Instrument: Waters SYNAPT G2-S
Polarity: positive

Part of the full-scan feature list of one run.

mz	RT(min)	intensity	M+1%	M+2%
165.054	9.49	5.3e2	-	-
540.165	9.49	5.2e2	-	-
428.175	9.51	2.5e3	17	-
410.165	9.51	1.3e3	-	-
761.217	9.51	1.2e3	-	-
206.045	9.51	1.1e3	-	-
724.334	9.51	9.5e2	-	-
331.147	9.51	7.6e2	-	-
241.116	9.51	7.3e2	-	-
277.139	9.51	6.0e2	-	-
184.060	9.51	5.9e2	-	-
259.120	9.51	5.1e2	-	-
210.112	9.53	2.0e3	-	-
273.144	9.53	1.5e3	17	-
347.122	9.53	6.0e2	-	-
227.110	9.54	1.2e3	-	-
273.119	9.54	8.6e2	-	-
355.068	9.54	6.6e2	-	-
310.136	9.54	5.4e2	-	-
249.144	9.56	1.9e3	24	-
834.238	9.56	1.6e3	-	-
458.128	9.56	1.3e3	-	-
285.052	9.56	7.7e2	-	-
749.280	9.56	7.4e2	-	-
385.145	9.56	7.3e2	-	-
478.105	9.56	5.4e2	-	-
142.049	9.58	1.3e3	-	-
473.176	9.58	6.9e2	-	-
160.060	9.58	5.7e2	-	-
425.239	9.58	5.4e2	-	-
124.039	9.58	5.4e2	-	-
305.109	9.58	5.1e2	-	-
244.129	9.58	5.1e2	-	-
299.149	9.59	2.6e3	13	-
406.168	9.59	1.1e3	-	-
401.119	9.59	9.5e2	22	-
299.109	9.59	8.9e2	-	-
253.154	9.59	8.2e2	-	-
305.144	9.59	7.2e2	-	-
656.298	9.59	6.4e2	-	-
